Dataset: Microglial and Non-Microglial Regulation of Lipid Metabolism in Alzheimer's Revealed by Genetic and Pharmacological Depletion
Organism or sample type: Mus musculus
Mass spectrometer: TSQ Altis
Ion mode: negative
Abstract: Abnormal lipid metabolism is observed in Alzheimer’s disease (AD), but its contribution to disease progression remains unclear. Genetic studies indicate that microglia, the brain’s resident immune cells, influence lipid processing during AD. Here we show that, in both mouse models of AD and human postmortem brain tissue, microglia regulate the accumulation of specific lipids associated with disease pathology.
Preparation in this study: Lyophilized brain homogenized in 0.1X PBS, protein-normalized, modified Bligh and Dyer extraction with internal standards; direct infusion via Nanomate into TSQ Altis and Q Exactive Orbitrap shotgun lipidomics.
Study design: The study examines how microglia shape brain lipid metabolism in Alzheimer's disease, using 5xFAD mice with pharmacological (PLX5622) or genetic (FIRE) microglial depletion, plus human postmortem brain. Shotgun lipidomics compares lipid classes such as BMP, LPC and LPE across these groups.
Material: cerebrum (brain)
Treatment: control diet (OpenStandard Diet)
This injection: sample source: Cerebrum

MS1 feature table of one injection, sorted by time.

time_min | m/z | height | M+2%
0.18 | 976.2 | 1.6e4 | -
0.18 | 573.3 | 1.5e4 | -
0.18 | 940.1 | 1.5e4 | -
0.18 | 869.9 | 1.3e4 | -
0.18 | 639.4 | 1.3e4 | -
0.18 | 554.0 | 1.2e4 | -
0.18 | 947.4 | 1.1e4 | -
0.18 | 528.5 | 1.0e4 | -
0.18 | 899.9 | 1.0e4 | -
0.18 | 677.2 | 8.8e3 | -
0.18 | 701.9 | 6.9e3 | -
0.20 | 767.4 | 1.8e4 | -
0.20 | 826.5 | 1.8e4 | -
0.20 | 906.8 | 1.8e4 | -
0.20 | 932.0 | 1.7e4 | -
0.20 | 917.3 | 1.7e4 | -
0.20 | 666.9 | 1.6e4 | -
0.20 | 912.0 | 1.3e4 | -
0.20 | 663.2 | 1.3e4 | -
0.20 | 738.7 | 1.3e4 | -
0.20 | 578.3 | 1.2e4 | -
0.20 | 734.4 | 1.2e4 | -
0.20 | 656.6 | 1.2e4 | -
0.20 | 685.6 | 1.1e4 | -
0.20 | 511.0 | 8.3e3 | -
0.22 | 566.0 | 1.4e4 | -
0.22 | 549.5 | 1.2e4 | -
0.22 | 618.5 | 1.1e4 | -
0.22 | 584.3 | 1.1e4 | -
0.22 | 518.2 | 8.2e3 | -
0.23 | 775.2 | 2.2e4 | -
0.23 | 941.5 | 2.1e4 | -
0.23 | 681.0 | 1.7e4 | -
0.23 | 591.5 | 1.5e4 | -
0.23 | 659.1 | 1.5e4 | -
0.23 | 910.4 | 1.5e4 | -
0.23 | 537.1 | 1.4e4 | -
0.23 | 700.2 | 1.3e4 | -
0.23 | 627.4 | 1.3e4 | -
0.23 | 568.2 | 1.2e4 | -
0.23 | 501.2 | 1.1e4 | -
0.23 | 706.8 | 1.0e4 | -
0.23 | 556.6 | 9.1e3 | -
0.25 | 721.6 | 2.3e4 | -
0.25 | 749.4 | 2.3e4 | -
0.25 | 895.5 | 2.2e4 | -
0.25 | 949.4 | 2.1e4 | -
0.25 | 999.2 | 2.0e4 | -
0.25 | 980.2 | 2.0e4 | -
0.25 | 958.0 | 1.9e4 | -
0.25 | 716.4 | 1.8e4 | -
0.25 | 838.9 | 1.8e4 | -
0.25 | 998.1 | 1.6e4 | -
0.25 | 637.4 | 1.6e4 | -
0.25 | 696.3 | 1.3e4 | -
0.25 | 626.4 | 1.3e4 | -
0.25 | 757.6 | 1.2e4 | -
0.25 | 521.6 | 9.3e3 | -
0.25 | 597.4 | 7.4e3 | -
0.27 | 890.4 | 2.3e4 | -
0.27 | 804.8 | 2.2e4 | -
0.27 | 936.6 | 2.1e4 | -
0.27 | 969.3 | 1.9e4 | -
0.27 | 939.2 | 1.8e4 | -
0.27 | 933.9 | 1.8e4 | -
0.27 | 694.3 | 1.6e4 | -
0.27 | 690.0 | 1.6e4 | -
0.27 | 961.3 | 1.5e4 | -
0.27 | 567.3 | 1.5e4 | -
0.27 | 648.4 | 1.3e4 | -
0.27 | 571.5 | 1.3e4 | -
0.27 | 913.3 | 1.3e4 | -
0.27 | 573.0 | 1.3e4 | -
0.27 | 646.5 | 1.2e4 | -
0.27 | 507.4 | 1.2e4 | -
0.27 | 510.3 | 1.1e4 | -
0.27 | 526.0 | 1.0e4 | -
0.27 | 743.7 | 9.5e3 | -
0.27 | 847.8 | 8.4e3 | -
0.28 | 691.6 | 1.9e4 | -
0.28 | 904.7 | 1.9e4 | -
0.28 | 744.8 | 1.8e4 | -
0.28 | 884.3 | 1.8e4 | -
0.28 | 630.5 | 1.7e4 | -
0.28 | 973.3 | 1.7e4 | -
0.28 | 926.5 | 1.6e4 | -
0.28 | 665.9 | 1.6e4 | -
0.28 | 683.2 | 1.5e4 | -
0.28 | 897.8 | 1.3e4 | -
0.28 | 650.2 | 1.1e4 | -
0.28 | 644.8 | 1.1e4 | -
0.28 | 559.6 | 1.0e4 | -
0.28 | 737.9 | 8.8e3 | -
0.28 | 730.9 | 7.7e3 | -
0.30 | 950.4 | 3.1e4 | -
0.30 | 793.6 | 2.1e4 | -
0.30 | 799.9 | 2.0e4 | -
0.30 | 965.5 | 1.9e4 | -
0.30 | 759.0 | 1.9e4 | -
0.30 | 850.9 | 1.6e4 | -
0.30 | 872.5 | 1.5e4 | -
0.30 | 804.0 | 1.3e4 | -
0.30 | 811.7 | 1.2e4 | -
0.30 | 525.0 | 9.7e3 | -
0.32 | 537.4 | 2.7e4 | -
0.32 | 882.5 | 2.1e4 | -
0.32 | 922.3 | 2.1e4 | -
0.32 | 979.5 | 1.9e4 | -
0.32 | 653.2 | 1.6e4 | -
0.32 | 710.2 | 1.6e4 | -
0.32 | 906.4 | 1.6e4 | -
0.32 | 545.5 | 1.5e4 | -
0.32 | 598.5 | 1.4e4 | -
0.32 | 908.2 | 1.4e4 | -
0.32 | 781.9 | 1.4e4 | -
0.32 | 986.9 | 1.3e4 | -
0.32 | 798.5 | 1.2e4 | -
0.32 | 576.2 | 1.2e4 | -
0.32 | 606.5 | 1.1e4 | -
0.32 | 983.8 | 1.0e4 | -
0.32 | 504.2 | 9.0e3 | -
0.33 | 858.3 | 2.8e4 | -
0.33 | 538.3 | 2.1e4 | -
0.33 | 673.7 | 1.8e4 | -
0.33 | 663.5 | 1.2e4 | -
0.33 | 653.6 | 9.8e3 | -
0.35 | 844.7 | 3.5e4 | -
0.35 | 921.7 | 2.5e4 | -
0.35 | 878.8 | 2.5e4 | -
0.35 | 910.7 | 2.2e4 | -
0.35 | 770.3 | 2.2e4 | -
0.35 | 760.8 | 2.1e4 | -
0.35 | 827.2 | 2.0e4 | -
0.35 | 991.2 | 1.8e4 | -
0.35 | 881.7 | 1.7e4 | -
0.35 | 757.2 | 1.6e4 | -
0.35 | 681.8 | 1.5e4 | -
0.35 | 959.8 | 1.3e4 | -
0.35 | 813.8 | 9.2e3 | -
0.37 | 924.6 | 2.3e4 | -
0.37 | 916.3 | 2.3e4 | -
0.37 | 939.5 | 2.0e4 | -
0.37 | 928.5 | 1.9e4 | -
0.37 | 942.0 | 1.8e4 | -
0.37 | 649.3 | 1.8e4 | -
0.37 | 853.7 | 1.8e4 | -
0.37 | 761.3 | 1.8e4 | -
0.37 | 588.8 | 1.7e4 | -
0.37 | 666.4 | 1.2e4 | -
0.37 | 513.5 | 9.2e3 | -
0.37 | 714.8 | 9.1e3 | -
0.38 | 883.5 | 3.6e4 | -
0.38 | 877.5 | 2.7e4 | -
0.38 | 899.5 | 2.3e4 | -
0.38 | 821.4 | 2.1e4 | -
0.38 | 989.0 | 2.0e4 | -
0.38 | 558.3 | 1.9e4 | -
0.38 | 997.3 | 1.5e4 | -
0.38 | 630.3 | 1.4e4 | -
0.38 | 852.0 | 1.4e4 | -
0.38 | 570.1 | 1.4e4 | -
0.38 | 508.4 | 1.2e4 | -
0.40 | 890.8 | 3.9e4 | -
0.40 | 869.5 | 2.9e4 | -
0.40 | 860.4 | 2.9e4 | -
0.40 | 725.4 | 2.6e4 | -
0.40 | 859.3 | 2.3e4 | -
0.40 | 988.4 | 2.2e4 | -
0.40 | 761.8 | 2.1e4 | -
0.40 | 746.2 | 2.0e4 | -
0.40 | 773.2 | 1.9e4 | -
0.40 | 918.3 | 1.9e4 | -
0.40 | 952.8 | 1.7e4 | -
0.40 | 963.7 | 1.6e4 | -
0.40 | 772.5 | 1.6e4 | -
0.40 | 796.0 | 1.5e4 | -
0.40 | 650.7 | 1.3e4 | -
0.42 | 953.3 | 3.6e4 | -
0.42 | 943.4 | 3.0e4 | -
0.42 | 801.5 | 2.8e4 | -
0.42 | 753.6 | 2.7e4 | -
0.42 | 950.8 | 2.6e4 | -
0.42 | 826.7 | 2.4e4 | -
0.42 | 982.2 | 2.3e4 | -
0.42 | 894.7 | 2.1e4 | -
0.42 | 853.5 | 2.0e4 | -
0.42 | 829.5 | 1.9e4 | -
0.42 | 958.6 | 1.7e4 | -
0.42 | 987.7 | 1.7e4 | -
0.42 | 520.2 | 1.6e4 | -
0.42 | 785.0 | 1.4e4 | -
0.42 | 662.3 | 1.2e4 | -
0.42 | 872.7 | 1.2e4 | -
0.42 | 626.2 | 9.7e3 | -
0.43 | 611.3 | 3.1e4 | -
0.43 | 751.4 | 2.9e4 | -
0.43 | 825.4 | 2.6e4 | -
0.43 | 581.1 | 2.3e4 | -
0.43 | 936.1 | 2.3e4 | -
0.43 | 750.3 | 2.3e4 | -
